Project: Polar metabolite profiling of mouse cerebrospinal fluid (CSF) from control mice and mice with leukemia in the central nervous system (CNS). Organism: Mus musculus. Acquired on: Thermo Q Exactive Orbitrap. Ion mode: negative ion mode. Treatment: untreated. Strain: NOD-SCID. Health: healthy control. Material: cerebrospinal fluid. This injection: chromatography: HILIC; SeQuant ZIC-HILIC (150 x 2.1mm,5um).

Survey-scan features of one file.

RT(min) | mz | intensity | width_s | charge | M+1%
9.38 | 175.016 | 3.5e6 | 11 | - | -
9.38 | 319.048 | 2.2e6 | 16 | 1 | 18
9.38 | 300.040 | 1.8e6 | 8 | - | -
9.38 | 160.062 | 1.6e6 | 51 | - | -
9.38 | 259.984 | 1.6e6 | 4 | - | -
9.38 | 350.975 | 1.5e6 | 4 | - | -
9.38 | 135.025 | 1.4e6 | 14 | - | -
9.38 | 570.999 | 1.3e6 | 3 | 1 | 25
9.38 | 393.079 | 1.1e6 | 9 | 1 | 8
9.38 | 231.062 | 9.2e5 | 11 | - | -
9.38 | 147.056 | 8.3e5 | 65 | - | -
9.38 | 130.051 | 8.0e5 | 84 | - | -
9.38 | 276.988 | 7.6e5 | 6 | - | -
9.38 | 137.024 | 6.8e5 | 24 | - | -
9.38 | 145.020 | 6.8e5 | 11 | - | -
9.38 | 260.993 | 6.3e5 | 3 | - | -
9.38 | 346.047 | 6.2e5 | 13 | - | -
9.38 | 110.991 | 5.7e5 | 10 | - | -
9.38 | 127.040 | 5.5e5 | 29 | - | -
9.38 | 100.988 | 5.4e5 | 8 | - | -
9.38 | 156.030 | 5.2e5 | 11 | - | -
9.38 | 174.013 | 4.5e5 | 13 | - | -
9.40 | 347.043 | 1.9e6 | 14 | - | -
9.41 | 339.058 | 5.1e6 | 14 | 1 | 11
9.41 | 165.067 | 4.7e6 | 62 | - | -
9.41 | 374.042 | 3.4e6 | 11 | - | -
9.41 | 355.052 | 2.5e6 | 19 | 1 | 22
9.41 | 142.051 | 1.6e6 | 59 | - | -
9.41 | 151.051 | 1.4e6 | 86 | - | -
9.41 | 421.063 | 1.2e6 | 13 | - | -
9.41 | 122.025 | 1.1e6 | 84 | - | -
9.41 | 449.075 | 1.0e6 | 19 | - | -
9.41 | 345.028 | 9.5e5 | 20 | - | -
9.41 | 211.002 | 7.4e5 | 14 | - | -
9.41 | 125.002 | 6.9e5 | 70 | - | -
9.41 | 300.073 | 6.8e5 | 13 | - | -
9.41 | 265.020 | 5.9e5 | 11 | - | -
9.41 | 373.041 | 5.7e5 | 13 | - | -
9.41 | 149.036 | 5.7e5 | 17 | - | -
9.41 | 318.052 | 5.5e5 | 13 | - | -
9.41 | 194.046 | 5.5e5 | 17 | - | -
9.41 | 208.986 | 5.2e5 | 11 | - | -
9.41 | 411.079 | 5.0e5 | 16 | - | -
9.41 | 200.986 | 4.6e5 | 6 | - | -
9.43 | 297.026 | 7.6e5 | 14 | - | -
9.43 | 389.035 | 4.8e5 | 13 | - | -
9.43 | 358.048 | 4.7e5 | 11 | - | -
9.44 | 351.057 | 4.9e6 | 10 | 1 | 16
9.44 | 349.059 | 4.1e6 | 13 | 1 | 12
9.44 | 317.033 | 3.3e6 | 12 | 1 | 11
9.44 | 175.031 | 3.1e6 | 10 | - | -
9.44 | 175.033 | 2.8e6 | 10 | - | -
9.44 | 359.043 | 2.3e6 | 8 | 1 | 16
9.44 | 341.073 | 1.5e6 | 12 | - | -
9.44 | 278.999 | 1.2e6 | 11 | - | -
9.44 | 186.004 | 1.1e6 | 14 | - | -
9.44 | 174.017 | 1.1e6 | 13 | - | -
9.44 | 201.021 | 1.0e6 | 13 | - | -
9.44 | 199.991 | 1.0e6 | 86 | - | -
9.44 | 348.063 | 9.6e5 | 13 | - | -
9.44 | 316.036 | 8.7e5 | 14 | - | -
9.44 | 165.019 | 8.4e5 | 59 | - | -
9.44 | 275.022 | 8.0e5 | 19 | - | -
9.44 | 387.038 | 7.3e5 | 13 | - | -
9.44 | 112.988 | 6.2e5 | 16 | - | -
9.44 | 184.025 | 6.2e5 | 11 | - | -
9.44 | 429.049 | 6.0e5 | 14 | - | -
9.44 | 198.041 | 5.5e5 | 19 | - | -
9.44 | 139.004 | 5.0e5 | 8 | - | -
9.44 | 213.041 | 4.6e5 | 22 | - | -
9.44 | 288.073 | 4.4e5 | 13 | - | -
9.46 | 423.079 | 1.3e6 | 45 | - | -
9.46 | 174.963 | 8.3e5 | 13 | - | -
9.46 | 253.002 | 6.9e5 | 5 | - | -
9.46 | 394.063 | 5.7e5 | 13 | - | -
9.46 | 469.084 | 4.3e5 | 10 | - | -
9.49 | 175.017 | 3.0e6 | 10 | - | -
9.49 | 380.092 | 3.0e6 | 24 | 1 | 17
9.49 | 187.025 | 2.7e6 | 16 | - | -
9.49 | 200.057 | 2.2e6 | 14 | - | -
9.49 | 349.042 | 1.4e6 | 14 | - | -
9.49 | 563.986 | 1.4e6 | 20 | 1 | 31
9.49 | 226.036 | 1.1e6 | 13 | - | -
9.49 | 152.035 | 1.1e6 | 38 | - | -
9.49 | 262.076 | 8.9e5 | 13 | - | -
9.49 | 507.080 | 5.9e5 | 11 | - | -
9.49 | 153.990 | 5.9e5 | 22 | - | -
9.49 | 324.066 | 5.9e5 | 19 | - | -
9.49 | 218.067 | 5.1e5 | 18 | - | -
9.49 | 138.056 | 5.0e5 | 11 | - | -
9.49 | 97.030 | 5.0e5 | 18 | - | -
9.52 | 345.058 | 1.5e6 | 21 | - | -
9.52 | 183.030 | 8.1e5 | 51 | - | -
9.52 | 145.051 | 6.8e5 | 25 | - | -
9.52 | 366.069 | 5.7e5 | 13 | - | -
9.52 | 100.987 | 4.8e5 | 13 | - | -
9.54 | 406.009 | 2.3e6 | 16 | 1 | 19
9.54 | 225.099 | 1.5e6 | 10 | - | -
9.54 | 197.977 | 9.0e5 | 29 | - | -
9.54 | 391.089 | 8.9e5 | 16 | - | -
9.54 | 386.066 | 7.4e5 | 11 | 1 | 13
9.54 | 188.057 | 6.7e5 | 21 | - | -
9.56 | 393.049 | 9.7e5 | 14 | - | -
9.57 | 135.056 | 4.0e6 | 116 | - | -
9.57 | 169.014 | 2.5e6 | 19 | - | -
9.57 | 327.047 | 8.4e5 | 21 | - | -
9.57 | 453.101 | 6.4e5 | 12 | - | -
9.57 | 166.070 | 5.9e5 | 10 | - | -
9.57 | 244.046 | 5.8e5 | 24 | - | -
9.57 | 170.046 | 4.8e5 | 10 | - | -
9.57 | 155.018 | 4.7e5 | 6 | - | -
9.59 | 324.094 | 4.3e5 | 13 | - | -
9.60 | 385.063 | 4.5e6 | 13 | - | -
9.60 | 329.052 | 2.2e6 | 18 | - | -
9.60 | 177.041 | 2.1e6 | 18 | - | -
9.60 | 243.015 | 1.7e6 | 11 | - | -
9.60 | 171.030 | 1.4e6 | 79 | - | -
9.60 | 182.046 | 1.0e6 | 37 | - | -
9.60 | 255.015 | 8.8e5 | 11 | - | -
9.60 | 334.032 | 6.7e5 | 20 | - | -
9.60 | 369.047 | 6.7e5 | 32 | - | -
9.60 | 184.062 | 5.7e5 | 43 | - | -
9.60 | 271.987 | 4.9e5 | 8 | - | -
9.60 | 95.980 | 4.6e5 | 10 | - | -
9.60 | 460.960 | 4.2e5 | 6 | - | -
9.62 | 123.056 | 4.3e6 | 86 | - | -
9.62 | 182.010 | 4.3e6 | 19 | - | -
9.62 | 229.977 | 4.2e6 | 13 | - | -
9.62 | 135.025 | 1.2e6 | 13 | - | -
9.62 | 112.052 | 1.2e6 | 57 | - | -
9.62 | 321.028 | 7.9e5 | 32 | - | -
9.62 | 276.042 | 4.4e5 | 5 | - | -
9.64 | 291.072 | 4.6e6 | 13 | 1 | 12
9.65 | 351.038 | 4.2e6 | 18 | - | -
9.65 | 121.041 | 2.5e6 | 121 | - | -
9.65 | 82.030 | 1.9e6 | 72 | - | -
9.65 | 422.004 | 1.6e6 | 10 | - | -
9.65 | 135.035 | 1.2e6 | 18 | - | -
9.65 | 350.042 | 1.1e6 | 19 | - | -
9.65 | 463.054 | 9.6e5 | 14 | 1 | 34
9.65 | 185.987 | 7.1e5 | 13 | - | -
9.65 | 278.052 | 6.9e5 | 13 | - | -
9.65 | 154.051 | 6.7e5 | 56 | - | -
9.65 | 131.024 | 6.7e5 | 18 | - | -
9.65 | 194.046 | 5.2e5 | 29 | - | -
9.65 | 396.998 | 4.9e5 | 10 | - | -
9.65 | 123.009 | 4.7e5 | 27 | - | -
9.67 | 401.058 | 5.0e6 | 16 | - | -
9.67 | 383.064 | 1.4e6 | 16 | - | -
9.67 | 426.058 | 5.6e5 | 11 | - | -
9.68 | 427.054 | 2.3e6 | 13 | - | -
9.68 | 153.067 | 2.1e6 | 108 | - | -
9.68 | 419.067 | 2.1e6 | 14 | 1 | 11
9.68 | 259.046 | 1.7e6 | 20 | - | -
9.68 | 219.051 | 1.6e6 | 30 | - | -
9.68 | 332.031 | 1.4e6 | 22 | - | -
9.68 | 397.044 | 1.1e6 | 18 | - | -
9.68 | 153.019 | 1.1e6 | 46 | - | -
9.68 | 100.988 | 7.0e5 | 6 | - | -
9.68 | 523.075 | 6.9e5 | 20 | - | -
9.68 | 315.036 | 6.4e5 | 21 | - | -
9.68 | 337.078 | 6.0e5 | 16 | - | -
9.68 | 353.037 | 5.5e5 | 23 | - | -
9.68 | 464.073 | 5.1e5 | 16 | - | -
9.68 | 343.031 | 5.0e5 | 21 | - | -
9.68 | 348.058 | 4.9e5 | 11 | - | -
9.68 | 395.028 | 4.9e5 | 16 | - | -
9.68 | 101.044 | 4.8e5 | 46 | - | -
9.68 | 481.065 | 4.7e5 | 24 | - | -
9.68 | 466.073 | 4.5e5 | 8 | - | -
9.68 | 123.902 | 4.3e5 | 25 | - | -
9.70 | 364.992 | 1.8e6 | 5 | 1 | 16
9.70 | 362.993 | 1.3e6 | 3 | - | -
9.70 | 275.013 | 9.6e5 | 4 | - | -
9.70 | 257.982 | 1.9e6 | 4 | 1 | 18
9.70 | 135.025 | 1.1e6 | 32 | - | -
9.70 | 426.938 | 1.0e6 | 6 | - | -
9.70 | 295.067 | 1.0e6 | 21 | - | -
9.70 | 279.053 | 9.9e5 | 4 | - | -
9.70 | 435.060 | 9.0e5 | 23 | - | -
9.70 | 350.976 | 8.2e5 | 7 | - | -
9.70 | 297.883 | 7.6e5 | 37 | - | -
9.70 | 259.985 | 7.3e5 | 5 | - | -
9.70 | 495.081 | 6.4e5 | 27 | - | -
9.70 | 186.041 | 5.5e5 | 11 | - | -
9.70 | 212.057 | 4.9e5 | 46 | - | -
9.72 | 292.068 | 2.1e6 | 28 | - | -
9.72 | 586.994 | 7.5e5 | 6 | 1 | 31
9.72 | 276.988 | 6.0e5 | 5 | - | -
9.73 | 104.035 | 5.4e6 | 29 | - | -
9.73 | 405.068 | 4.3e6 | 22 | - | -
9.73 | 74.025 | 2.7e6 | 18 | - | -
9.73 | 381.049 | 2.6e6 | 18 | - | -
9.73 | 408.048 | 2.2e6 | 15 | - | -
9.73 | 410.047 | 1.2e6 | 15 | 1 | 31
9.73 | 384.050 | 1.1e6 | 15 | - | -
9.73 | 108.992 | 8.6e5 | 84 | - | -
9.73 | 100.987 | 6.2e5 | 6 | - | -
9.73 | 145.020 | 5.8e5 | 10 | - | -
9.73 | 382.068 | 5.8e5 | 11 | - | -
